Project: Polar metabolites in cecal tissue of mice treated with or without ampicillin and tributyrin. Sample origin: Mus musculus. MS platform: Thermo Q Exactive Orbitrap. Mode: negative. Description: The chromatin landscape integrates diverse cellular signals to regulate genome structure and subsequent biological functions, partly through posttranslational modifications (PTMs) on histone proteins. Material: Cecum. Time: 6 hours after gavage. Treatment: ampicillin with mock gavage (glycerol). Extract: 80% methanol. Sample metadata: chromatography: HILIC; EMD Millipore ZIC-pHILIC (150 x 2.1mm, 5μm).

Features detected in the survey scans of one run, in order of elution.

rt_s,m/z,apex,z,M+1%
1190,103.999,1.3e5,-,-
1190,133.014,5.0e4,-,-
1192,172.958,5.3e4,-,-
1194,121.030,8.9e4,-,-
1194,112.017,3.4e4,-,-
1196,97.012,5.4e4,-,-
1196,238.870,4.9e4,-,-
1196,59.014,3.6e4,-,-
1198,61.996,2.3e5,-,-
1198,56.996,5.8e4,-,-
1198,61.008,4.3e4,-,-
1200,164.957,1.8e5,-,-
1200,146.961,9.0e4,-,-
1200,240.871,7.0e4,-,-
1200,237.871,4.8e4,-,-
1200,234.872,4.3e4,-,-
1204,60.977,4.4e4,-,-
1206,109.041,1.6e5,-,-
1208,62.997,1.6e5,-,-
1208,94.981,1.2e5,-,-
1210,254.926,7.6e4,-,-
1212,112.052,9.9e4,-,-
1212,270.900,4.1e4,-,-
1214,232.944,4.0e4,-,-
1216,164.960,1.1e5,-,-
1216,72.999,7.4e4,-,-
1216,206.929,4.6e4,-,-
1224,106.041,2.2e5,-,-
1224,107.036,6.8e4,-,-
1224,60.978,3.8e4,-,-
1224,132.057,3.2e4,-,-
1226,112.052,9.9e4,-,-
1228,234.924,6.5e4,-,-
1228,118.927,5.0e4,-,-
1230,124.007,9.7e4,-,-
1230,61.008,4.3e4,-,-
1234,117.929,2.1e5,-,-
1234,114.934,9.7e4,-,-
1238,103.999,1.2e5,-,-
1238,134.895,7.1e4,-,-
1242,62.997,1.4e5,-,-
1242,143.916,1.3e5,-,-
1242,130.051,7.7e4,-,-
1244,195.906,8.1e4,-,-
1246,72.993,3.3e4,-,-
1250,122.988,5.0e4,-,-
1254,109.041,1.7e5,-,-
1258,61.009,4.0e4,-,-
1266,60.977,3.7e4,-,-
1268,109.041,1.6e5,-,-
1270,103.040,1.3e5,-,-
1272,122.988,6.8e4,-,-
1273,106.041,2.0e5,-,-
1273,107.036,7.2e4,-,-
1273,68.014,4.1e4,-,-
1275,61.008,3.5e4,-,-
1281,72.998,6.8e4,-,-
1285,116.035,8.4e4,-,-
1287,121.030,8.1e4,-,-
1287,130.051,7.7e4,-,-
1289,130.984,6.5e4,-,-
1293,72.999,6.7e4,-,-
1295,107.036,7.4e4,-,-
1295,122.036,3.2e4,-,-
1303,112.937,1.2e5,-,-
1307,146.961,1.2e5,-,-
1307,121.030,8.2e4,-,-
1309,103.040,1.2e5,-,-
1309,72.998,7.2e4,-,-
1311,112.052,1.0e5,-,-
1311,125.036,9.6e4,-,-
1311,60.978,3.8e4,-,-
1311,118.927,3.4e4,-,-
1317,107.036,5.8e4,-,-
1319,61.008,3.3e4,-,-
1321,143.916,9.8e4,-,-
1321,294.953,3.4e4,-,-
1323,72.999,4.5e4,-,-
1325,106.041,1.8e5,-,-
1325,116.035,8.0e4,-,-
1329,72.998,7.1e4,-,-
1333,121.030,8.1e4,-,-
1333,60.977,3.5e4,-,-
1335,146.961,1.2e5,-,-
1337,125.036,9.3e4,-,-
1337,61.008,3.5e4,-,-
1351,106.041,1.8e5,-,-
1351,107.036,6.4e4,-,-
1353,61.008,3.2e4,-,-
1355,125.036,8.8e4,-,-
1355,238.892,5.0e4,-,-
1357,116.035,8.6e4,-,-
1359,165.019,1.4e5,-,-
1361,126.031,9.8e4,-,-
1363,146.961,1.2e5,-,-
1363,61.008,3.4e4,-,-
1365,72.999,6.7e4,-,-
1371,107.036,7.2e4,-,-
1379,123.056,3.4e4,-,-
1379,61.008,3.4e4,-,-
1381,115.040,8.2e4,-,-
1385,130.051,6.7e4,-,-
1395,109.041,1.9e5,-,-
1395,103.040,1.2e5,-,-
1395,112.052,8.3e4,-,-
1397,126.031,9.2e4,-,-
1397,117.929,8.3e4,-,-
1397,107.036,7.0e4,-,-
1397,72.999,6.7e4,-,-
1403,116.035,8.3e4,-,-
1405,143.916,8.2e4,-,-
1405,60.977,3.3e4,-,-
1407,121.030,7.1e4,-,-
1409,146.961,1.3e5,-,-
1409,92.026,3.3e4,-,-
1411,107.036,7.0e4,-,-
1415,130.051,8.1e4,-,-
1417,61.009,3.2e4,-,-
1419,72.999,6.9e4,-,-
1424,112.017,4.0e4,-,-
1426,72.999,5.3e4,-,-
1430,130.984,8.8e4,-,-
1430,242.944,6.2e4,-,-
1436,103.040,1.3e5,-,-
1436,122.988,8.7e4,-,-
1440,72.999,6.1e4,-,-
1446,72.999,6.2e4,-,-
1446,60.977,3.2e4,-,-
1448,126.031,9.9e4,-,-
1450,117.929,7.5e4,-,-
1454,125.036,1.0e5,-,-
1454,72.999,6.8e4,-,-
1456,146.046,9.8e4,-,-
1460,106.041,1.9e5,-,-
1460,121.030,8.1e4,-,-
1460,107.036,5.5e4,-,-
1472,126.031,1.0e5,-,-
1476,115.040,7.4e4,-,-
1476,118.966,7.0e4,-,-
1476,72.999,6.3e4,-,-
1486,160.976,7.8e4,-,-
1488,105.019,3.7e4,-,-
1496,159.979,6.9e4,-,-
1500,116.035,9.0e4,-,-
1502,72.999,5.6e4,-,-
1504,226.966,1.0e5,-,-
1504,90.971,4.6e4,-,-
1506,103.040,1.3e5,-,-
1506,130.051,7.9e4,-,-
1508,146.961,1.4e5,-,-
1512,72.999,5.4e4,-,-
1512,98.967,3.6e4,-,-
1520,100.004,6.4e4,-,-
1520,72.999,6.3e4,-,-
1522,114.989,3.2e4,-,-
1524,88.041,6.6e4,-,-
1530,121.030,8.2e4,-,-
1530,72.999,6.5e4,-,-
1530,129.039,3.8e4,-,-
1530,68.014,3.7e4,-,-
1532,112.052,9.6e4,-,-
1532,107.036,5.4e4,-,-
1534,90.028,9.7e4,-,-
1538,240.893,3.7e4,-,-
1546,94.993,6.3e4,-,-
1548,72.999,6.6e4,-,-
1548,200.965,4.0e4,-,-
1554,103.040,1.3e5,-,-
1558,122.988,1.2e5,-,-
1560,104.035,3.7e4,-,-
1562,154.087,4.9e4,-,-
1562,72.999,4.9e4,-,-
1568,116.035,8.6e4,-,-
1570,125.036,1.0e5,1,6
1570,126.031,9.9e4,-,-
1570,143.916,9.0e4,-,-
1572,150.983,3.0e5,-,-
1580,107.036,5.8e4,-,-
1586,206.973,1.4e5,-,-
1592,72.999,6.1e4,-,-
1596,228.960,5.2e4,-,-
1598,105.019,3.5e4,-,-
1604,143.916,7.9e4,-,-
1607,72.999,6.5e4,-,-
1611,127.015,6.0e4,-,-
1617,338.197,8.1e4,-,-
1619,103.040,1.1e5,-,-
1621,61.008,3.5e4,-,-
1623,60.977,4.2e4,-,-
1623,125.900,3.8e4,-,-
1625,149.994,4.8e4,-,-
1629,115.040,9.1e4,-,-
1629,111.000,5.2e4,-,-
1631,90.010,1.0e5,-,-
1631,61.009,4.7e4,-,-
1635,149.994,3.7e4,-,-
1641,115.040,7.7e4,-,-
1641,60.977,5.6e4,-,-
1641,125.900,3.3e4,-,-
1643,61.008,6.1e4,-,-
1645,107.036,2.1e5,-,-
1645,112.052,1.6e5,-,-
1645,134.036,3.5e4,-,-
1645,248.973,3.5e4,-,-
1645,137.036,3.3e4,-,-
1647,206.929,4.4e4,-,-
1647,131.035,3.3e4,-,-
1649,94.981,1.5e5,-,-
1649,72.999,4.9e4,-,-
1649,125.900,3.6e4,-,-
1651,172.958,7.9e4,-,-
1651,61.008,5.9e4,-,-
1653,61.008,4.2e4,-,-
1657,72.999,8.7e4,-,-
1659,145.052,1.5e5,-,-
1659,121.052,8.8e4,-,-
1659,148.052,6.4e4,-,-
1659,131.036,5.8e4,-,-
1659,133.052,5.6e4,-,-
1659,130.041,5.6e4,-,-
1659,157.052,5.4e4,-,-
1659,122.036,5.4e4,-,-
1659,147.068,5.1e4,-,-
1659,124.052,5.0e4,-,-
1659,163.063,4.9e4,-,-
1659,171.068,4.8e4,-,-
1659,118.041,4.5e4,-,-
1659,159.068,4.1e4,-,-
1659,186.078,4.1e4,-,-
1659,65.014,4.0e4,-,-
1659,175.062,3.9e4,-,-
1659,105.046,3.4e4,-,-
1659,108.020,3.4e4,-,-
1663,60.977,8.7e4,-,-
1663,190.955,4.9e4,-,-
1665,102.056,8.9e4,-,-
1665,114.936,8.0e4,-,-
1665,107.037,7.9e4,-,-
1665,149.994,4.6e4,-,-
1667,123.902,1.0e5,-,-
1667,61.008,7.9e4,-,-
1669,125.036,1.2e5,-,-
1669,91.030,3.6e4,-,-
1669,66.010,3.3e4,-,-
1671,72.999,9.8e4,-,-
1671,125.900,3.6e4,-,-
1671,137.083,3.3e4,-,-
1673,112.052,2.1e5,-,-
1673,137.941,3.7e4,-,-
1677,121.030,9.5e4,-,-
1679,149.994,4.1e4,-,-
1681,61.008,9.3e4,-,-
1681,163.063,4.5e4,-,-
1681,159.068,3.9e4,-,-
1685,166.936,3.3e4,-,-
1687,91.030,4.8e4,-,-
1689,72.999,1.2e5,-,-
1689,149.994,4.5e4,-,-
1693,91.030,5.2e4,-,-
1695,61.008,1.3e5,-,-
1699,94.981,1.9e5,-,-
1699,60.977,1.1e5,-,-
1703,60.978,8.0e4,-,-
1705,60.978,9.4e4,-,-
1707,61.008,1.1e5,-,-
1707,61.054,3.3e4,-,-
1709,205.036,3.2e4,-,-
1711,108.020,3.5e4,-,-
1713,61.008,1.3e5,-,-
1715,130.087,7.7e4,-,-
1715,114.936,5.8e4,-,-
1717,145.052,1.9e5,-,-
1717,132.057,1.7e5,-,-
1717,121.052,1.1e5,-,-
1717,91.030,1.0e5,-,-
1717,120.057,8.7e4,-,-
1717,107.044,8.5e4,-,-
1717,171.067,8.3e4,-,-
1717,133.052,7.4e4,-,-
1717,131.036,6.9e4,-,-
1717,118.041,6.6e4,-,-
1717,157.052,6.4e4,-,-
1717,90.010,5.7e4,-,-
1717,122.036,5.3e4,-,-
1717,147.068,4.9e4,-,-
1717,96.057,3.8e4,-,-
1717,108.057,3.4e4,-,-
1719,72.999,1.3e5,-,-
1719,80.012,4.6e4,-,-
1719,60.979,3.4e4,-,-
1721,149.994,5.9e4,-,-
1721,171.049,4.0e4,-,-
1725,61.008,1.2e5,-,-
1725,60.978,1.0e5,-,-
1725,114.936,5.9e4,-,-
1725,121.041,3.5e4,-,-
1729,102.056,1.7e5,-,-
1729,60.977,1.4e5,-,-
1733,121.030,9.6e4,-,-
1733,60.931,4.8e4,-,-
1735,116.960,4.0e4,-,-
1737,73.000,1.3e5,-,-
1739,61.008,1.4e5,-,-
1739,91.030,6.5e4,-,-
1743,135.971,4.4e4,-,-
1743,61.054,4.1e4,-,-
1745,60.978,9.4e4,-,-
1745,121.030,8.7e4,-,-
1747,72.999,1.5e5,-,-
1747,66.010,8.6e4,-,-
1749,91.030,1.0e5,-,-
1750,157.052,5.1e4,-,-
1750,60.962,3.4e4,-,-
1752,112.052,2.6e5,-,-
1754,60.977,1.6e5,-,-
1754,143.035,3.7e4,-,-
1760,91.030,1.1e5,-,-
1764,114.936,1.0e5,-,-
1766,60.978,1.0e5,-,-
1768,132.057,2.9e5,-,-
1768,110.036,2.9e5,-,-
1768,145.052,2.3e5,-,-
1768,121.052,1.6e5,-,-
1768,134.036,1.5e5,-,-
1768,120.057,1.5e5,-,-
1768,61.008,1.4e5,-,-
1768,130.041,1.2e5,-,-
1768,148.052,1.1e5,-,-
1768,122.036,9.9e4,-,-
1768,163.063,9.3e4,-,-
1768,157.052,8.9e4,-,-
1768,186.078,8.3e4,-,-
1768,171.067,8.2e4,-,-
1768,108.020,8.0e4,-,-
1768,105.046,7.0e4,-,-
1768,66.010,6.7e4,-,-
1768,131.036,6.6e4,-,-
1768,69.009,5.0e4,-,-
1768,144.057,4.1e4,-,-
1768,135.031,3.9e4,-,-
1768,166.062,3.7e4,-,-
1768,97.041,3.7e4,-,-
1768,138.031,3.2e4,-,-
1770,134.072,4.3e4,-,-
1772,137.083,1.3e5,-,-
1772,61.054,3.6e4,-,-
1782,61.008,1.4e5,-,-
1784,65.014,3.0e5,-,-
1784,145.052,3.0e5,-,-
1784,132.057,2.8e5,-,-
1784,91.030,2.6e5,-,-
1784,121.052,2.2e5,-,-
1784,68.014,2.2e5,-,-
1784,120.057,1.6e5,-,-
1784,133.052,1.5e5,-,-
1784,130.041,1.5e5,-,-
1784,131.036,1.4e5,-,-
1784,136.052,1.4e5,-,-
1784,118.041,1.3e5,-,-
1784,147.068,1.2e5,-,-
1784,157.052,1.1e5,-,-
1784,163.063,1.1e5,-,-
1784,124.052,1.1e5,-,-
1784,150.067,1.0e5,-,-
1784,90.010,1.0e5,-,-
1784,148.052,9.5e4,-,-
1784,159.068,8.8e4,-,-
1784,108.057,8.3e4,-,-
1784,171.067,8.1e4,-,-
1784,96.057,7.8e4,-,-
1784,105.046,7.6e4,-,-
1784,69.009,7.1e4,-,-
1784,144.057,6.1e4,-,-
1784,175.062,6.1e4,-,-
1784,173.083,6.1e4,-,-
1784,149.047,5.9e4,-,-
1784,104.026,5.1e4,-,-
1784,146.072,4.5e4,-,-
1784,94.005,3.5e4,-,-
1784,94.030,3.4e4,-,-
1784,116.035,3.3e4,-,-
1788,154.087,6.9e4,-,-
1790,61.009,1.3e5,-,-
